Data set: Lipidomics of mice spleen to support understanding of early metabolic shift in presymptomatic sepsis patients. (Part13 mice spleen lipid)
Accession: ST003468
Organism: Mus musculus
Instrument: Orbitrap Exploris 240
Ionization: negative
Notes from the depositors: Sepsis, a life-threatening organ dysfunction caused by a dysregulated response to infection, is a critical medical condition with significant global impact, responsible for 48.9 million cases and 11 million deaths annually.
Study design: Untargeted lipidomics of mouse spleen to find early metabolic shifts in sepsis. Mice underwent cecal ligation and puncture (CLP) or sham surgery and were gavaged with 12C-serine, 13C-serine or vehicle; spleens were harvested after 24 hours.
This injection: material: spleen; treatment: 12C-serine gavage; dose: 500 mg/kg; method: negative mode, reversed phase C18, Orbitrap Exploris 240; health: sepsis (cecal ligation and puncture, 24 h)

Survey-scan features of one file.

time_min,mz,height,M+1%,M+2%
13.85,1145.091,3.0e5,-,-
13.85,867.649,2.7e5,45,-
13.85,927.677,2.5e5,46,-
13.85,798.602,2.4e5,50,-
13.85,461.116,2.3e5,46,26
13.85,953.589,2.2e5,82,-
13.85,1379.109,2.2e5,106,-
13.85,1058.635,1.8e5,58,-
13.85,502.137,1.6e5,-,-
13.85,805.104,1.6e5,-,-
13.85,1038.234,1.4e5,-,-
13.85,980.615,1.4e5,75,-
13.85,709.543,1.3e5,-,-
13.85,1052.618,1.3e5,60,-
13.85,968.649,1.3e5,69,-
13.85,1074.600,1.3e5,57,-
13.85,1398.028,1.2e5,-,-
13.85,252.996,1.2e5,-,-
13.85,1388.004,1.1e5,-,-
13.86,1249.216,3.2e5,63,65
13.86,527.447,2.9e5,31,-
13.86,493.242,2.7e5,25,-
13.86,964.632,2.1e5,50,-
13.86,1248.217,2.0e5,-,-
13.86,1163.216,1.6e5,-,-
13.86,833.675,1.5e5,53,-
13.86,737.594,1.4e5,-,-
13.86,507.121,1.2e5,-,-
13.86,777.531,1.1e5,-,-
13.86,1431.121,1.1e5,65,-
13.88,1264.140,3.2e5,86,64
13.88,221.025,2.9e5,-,-
13.88,1265.231,2.1e5,123,-
13.88,1247.219,1.5e5,-,-
13.88,1383.873,1.2e5,92,-
13.89,1263.137,2.6e5,-,-
13.89,341.049,1.5e5,-,-
13.89,848.613,1.3e5,-,-
13.89,1424.174,1.2e5,-,-
13.89,1427.118,9.9e4,119,-
13.90,703.581,5.8e5,51,-
13.90,779.492,3.8e5,43,-
13.90,789.520,1.8e5,-,-
13.90,805.584,1.3e5,-,-
13.90,1422.179,9.6e4,-,-
13.91,806.607,4.2e5,42,-
13.92,664.589,6.4e5,41,-
13.92,242.943,5.6e5,-,-
13.92,1333.161,3.3e5,57,-
13.92,1351.168,2.8e5,-,-
13.92,1375.183,1.3e5,-,-
13.92,520.910,9.8e4,-,-
13.93,789.144,3.6e5,-,-
13.93,201.071,3.0e5,-,-
13.93,1388.172,2.9e5,73,-
13.93,203.074,2.7e5,-,-
13.93,1360.299,2.3e5,100,108
13.93,1012.201,2.2e5,-,-
13.93,508.876,2.0e5,-,-
13.93,227.493,2.0e5,-,-
13.93,817.177,2.0e5,-,-
13.93,576.863,1.8e5,-,-
13.93,871.692,1.5e5,-,-
13.93,824.617,1.2e5,-,-
13.94,241.056,7.7e5,-,-
13.94,1098.203,6.8e5,107,64
13.94,1273.305,6.5e5,115,-
13.94,953.232,3.9e5,57,-
13.94,1037.235,3.9e5,101,78
13.94,952.235,3.8e5,-,-
13.94,951.234,3.7e5,-,-
13.94,1027.248,3.4e5,-,-
13.94,1260.286,2.9e5,70,100
13.94,1026.252,2.5e5,-,-
13.94,1013.200,2.4e5,61,-
13.94,1364.140,2.3e5,60,101
13.94,440.889,2.3e5,-,-
13.94,654.559,2.1e5,-,-
13.94,1011.201,2.0e5,-,-
13.94,1360.202,1.7e5,-,-
13.94,1325.185,1.6e5,-,-
13.94,935.110,1.4e5,-,-
13.94,372.901,1.4e5,-,-
13.94,1369.251,1.4e5,-,-
13.95,1346.229,6.1e5,-,-
13.95,1097.202,5.6e5,-,-
13.95,1151.188,4.3e5,106,-
13.95,913.663,4.3e5,63,-
13.95,521.083,3.6e5,-,-
13.95,1101.260,2.4e5,85,-
13.95,522.083,2.2e5,-,-
13.95,936.109,1.7e5,92,-
13.95,1359.301,1.5e5,-,-
13.95,1156.177,1.3e5,-,-
13.95,1398.208,1.2e5,-,-
13.95,232.915,1.2e5,-,-
13.95,333.938,1.1e5,-,-
13.96,1341.193,7.0e5,66,30
13.96,1387.171,2.5e5,-,-
13.96,1369.151,2.4e5,-,-
13.96,1281.099,2.3e5,64,-
13.96,1386.175,1.5e5,-,-
13.96,1303.214,1.3e5,-,-
13.97,1352.173,2.1e5,107,74
13.97,1181.198,1.4e5,-,-
13.97,300.902,1.2e5,-,-
13.98,1183.268,7.7e5,111,91
13.98,1204.179,7.0e5,100,75
13.98,1203.178,5.6e5,-,-
13.98,1202.193,3.6e5,-,-
13.98,1182.127,1.6e5,88,-
13.98,439.888,1.0e5,-,-
13.99,1192.163,5.9e5,107,-
13.99,1184.135,3.4e5,66,67
13.99,1277.100,3.3e5,114,-
14.01,807.609,1.4e5,-,-
14.01,1380.220,1.0e5,114,88
14.02,341.049,1.1e5,-,-
14.03,1330.037,3.3e5,75,74
14.03,1235.257,1.3e5,61,-
14.03,820.643,1.0e5,54,-
14.04,969.192,7.9e5,-,-
14.04,1119.242,6.0e5,87,59
14.04,1146.133,5.9e5,68,-
14.04,1154.162,5.9e5,102,94
14.04,507.121,4.3e5,49,37
14.04,1144.134,4.2e5,97,-
14.04,1125.208,3.3e5,106,105
14.04,1328.042,2.1e5,104,-
14.04,1149.131,1.8e5,-,-
14.04,995.078,1.7e5,87,95
14.04,1320.146,1.4e5,112,84
14.04,1038.235,1.3e5,-,-
14.04,1338.066,1.1e5,89,106
14.04,1319.145,1.1e5,-,-
14.04,666.604,9.5e4,-,-
14.05,1114.227,2.1e5,-,-
14.05,856.688,1.9e5,-,-
14.05,637.589,1.7e5,57,-
14.05,846.659,1.6e5,39,-
14.05,1329.038,1.3e5,-,-
14.05,259.934,1.3e5,-,-
14.06,789.144,4.3e5,65,65
14.06,747.136,3.3e5,-,-
14.06,229.921,1.1e5,-,-
14.07,1206.262,3.5e5,103,69
14.07,205.840,1.8e5,-,-
14.07,256.955,1.2e5,-,-
14.08,207.837,1.8e5,-,-
14.08,215.868,1.3e5,-,-
14.09,720.371,4.9e5,31,-
14.10,1371.159,1.5e5,-,-
14.10,1269.073,1.4e5,111,94
14.10,710.632,1.3e5,48,-
14.12,678.604,4.9e5,50,-
14.12,692.620,3.2e5,48,-
14.12,1151.197,3.2e5,-,-
14.12,1206.101,1.9e5,68,55
14.12,668.575,1.9e5,69,39
14.12,756.591,1.8e5,45,-
14.12,1185.179,1.6e5,95,88
14.12,695.594,1.4e5,49,-
14.12,682.591,1.2e5,-,-
14.12,746.591,9.9e4,-,-
14.12,1268.073,9.7e4,-,-
14.12,868.688,9.3e4,-,-
14.13,1153.192,6.0e5,67,55
14.13,1152.196,3.9e5,-,-
14.13,1214.127,1.7e5,117,96
14.13,1204.100,1.4e5,102,-
14.13,642.560,9.9e4,-,-
14.14,1229.204,5.1e5,103,98
14.14,1150.137,5.0e5,51,33
14.14,1139.242,3.4e5,93,88
14.14,1148.144,3.2e5,100,-
14.14,1098.202,2.7e5,-,-
14.14,1180.203,2.1e5,58,-
14.14,652.589,1.9e5,40,-
14.14,1371.175,1.7e5,100,-
14.14,493.242,1.4e5,-,-
14.14,1140.109,1.4e5,79,96
14.14,935.111,9.6e4,-,-
14.15,832.646,4.6e5,47,46
14.15,910.659,3.6e5,61,12
14.15,1422.179,1.8e5,110,-
14.15,859.661,1.4e5,-,-
14.15,263.889,1.2e5,-,-
14.15,978.646,9.9e4,55,-
14.16,1320.259,2.6e5,96,-
14.16,219.845,2.3e5,-,-
14.16,1241.236,2.2e5,82,-
14.16,1361.211,1.6e5,-,-
14.16,261.892,1.6e5,-,-
14.16,221.842,1.5e5,-,-
14.16,502.138,1.2e5,36,72
14.17,1243.238,2.6e5,92,84
14.17,995.078,1.3e5,-,-
14.17,1270.250,1.0e5,-,-
14.17,1287.192,9.6e4,55,-
14.18,521.083,1.9e5,45,-
